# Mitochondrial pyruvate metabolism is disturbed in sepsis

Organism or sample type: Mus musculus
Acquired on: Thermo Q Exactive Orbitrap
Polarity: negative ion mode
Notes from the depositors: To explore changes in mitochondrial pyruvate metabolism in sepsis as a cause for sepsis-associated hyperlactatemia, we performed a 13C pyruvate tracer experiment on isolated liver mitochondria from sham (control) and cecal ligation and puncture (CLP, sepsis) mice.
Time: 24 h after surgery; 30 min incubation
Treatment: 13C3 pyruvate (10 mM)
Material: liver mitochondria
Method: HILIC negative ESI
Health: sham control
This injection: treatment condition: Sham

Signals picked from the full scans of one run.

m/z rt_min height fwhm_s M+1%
304.234 31.32 8.9e7 3 -
303.231 31.41 4.1e8 13 22
115.920 31.41 5.2e7 6 -
130.944 31.41 2.9e7 6 -
279.231 31.42 5.3e8 7 20
212.074 31.42 6.5e7 5 -
212.074 31.52 6.6e7 6 -
100.933 31.54 2.0e7 131 -
115.920 31.55 5.5e7 23 -
130.944 31.55 3.2e7 25 -
212.074 31.59 6.7e7 6 -
438.357 31.64 3.0e7 15 28
212.074 31.73 6.8e7 5 -
329.246 31.78 1.7e7 14 23
212.074 31.79 6.9e7 3 -
255.232 31.82 5.8e8 3 -
212.074 31.84 7.1e7 3 -
256.235 31.85 1.9e8 3 -
305.246 31.85 6.5e7 3 -
819.514 31.86 3.2e7 35 49
511.472 31.87 3.8e7 13 35
130.944 31.87 2.8e7 3 -
100.933 31.87 1.8e7 108 -
255.232 31.88 1.2e9 12 18
305.247 31.88 7.5e7 10 21
212.074 31.89 7.1e7 3 -
115.921 31.91 4.2e7 3 -
212.074 31.93 7.2e7 5 -
130.944 31.95 2.7e7 6 -
212.074 32.00 7.1e7 2 -
212.074 32.06 6.9e7 5 -
130.944 32.07 2.3e7 5 1
282.250 32.12 3.8e7 3 -
115.920 32.13 5.0e7 11 -
130.944 32.13 2.7e7 9 -
87.045 32.13 1.9e7 93 -
212.074 32.18 7.0e7 8 -
281.247 32.21 4.3e8 14 20
212.074 32.25 7.6e7 16 -
130.944 32.25 2.7e7 8 -
115.920 32.26 4.4e7 17 -
130.944 32.38 2.2e7 22 -
465.303 32.43 2.0e7 13 28
212.074 32.57 7.2e7 7 -
307.262 32.62 1.7e7 15 -
885.545 32.66 3.2e7 48 50
130.944 32.73 1.9e7 2 -
212.074 32.79 7.5e7 15 -
87.045 32.79 1.6e7 4 -
212.074 32.93 7.2e7 3 -
130.944 32.93 2.1e7 24 -
87.045 32.96 1.6e7 3 -
212.074 33.00 7.0e7 4 -
87.045 33.02 1.6e7 4 -
212.074 33.11 7.4e7 6 -
283.263 33.16 2.4e7 3 -
87.045 33.16 1.7e7 5 -
284.266 33.25 4.9e7 3 -
283.263 33.30 4.2e8 5 -
130.944 33.30 2.0e7 10 -
283.263 33.33 4.4e8 4 20
212.074 33.33 7.6e7 13 -
115.920 33.34 3.7e7 9 -
130.944 33.35 2.0e7 5 -
574.450 33.36 1.7e7 18 34
130.944 33.38 1.9e7 5 -
212.074 33.43 7.8e7 4 -
115.920 33.47 3.2e7 2 -
115.920 33.49 3.1e7 3 -
115.920 33.55 2.8e7 3 -
212.074 33.59 7.6e7 6 -
865.498 33.60 3.4e7 18 53
115.920 33.64 2.8e7 6 -
212.074 33.70 7.6e7 9 -
115.921 33.70 2.5e7 3 -
818.502 33.73 1.9e7 20 -
817.499 33.76 3.7e7 21 -
87.045 33.79 1.6e7 4 -
115.921 33.91 2.1e7 3 -
115.920 33.95 2.4e7 25 -
87.045 33.95 1.6e7 7 -
212.074 34.04 7.1e7 6 -
212.074 34.11 6.9e7 5 -
87.045 34.18 1.6e7 13 -
212.074 34.20 6.9e7 2 -
212.074 34.24 6.3e7 5 -
141.017 34.26 2.1e7 5 -
87.045 34.26 1.6e7 5 -
212.074 34.31 6.5e7 6 -
141.017 34.32 2.9e7 5 -
212.074 34.41 5.8e7 4 -
141.017 34.42 4.1e7 2 -
141.017 34.47 5.0e7 3 -
212.074 34.49 5.9e7 52 -
115.920 34.50 2.2e7 20 -
141.017 34.54 7.7e7 5 -
141.017 34.57 8.2e7 2 -
141.017 34.59 1.1e8 2 -
305.021 34.66 2.6e7 18 9
223.019 34.66 2.4e7 22 7
141.017 34.70 1.4e8 7 -
141.017 34.74 1.5e8 5 4
141.017 34.82 1.2e8 5 0
115.920 34.86 1.6e7 9 -
201.025 35.04 2.1e7 20 6
115.921 35.04 1.9e7 10 -
115.920 35.12 1.6e7 3 -
141.017 35.19 3.9e7 18 -
217.002 35.24 3.0e7 41 -
234.975 35.51 2.5e7 47 -
141.017 35.58 2.5e7 11 -
141.017 35.74 2.2e7 8 -
235.973 35.83 3.0e7 45 -
141.017 35.84 1.9e7 3 -
141.017 35.98 1.9e7 2 -
141.017 36.00 1.9e7 4 -
141.017 36.10 1.7e7 2 -
141.017 36.15 1.8e7 8 -
141.017 36.29 1.7e7 6 -
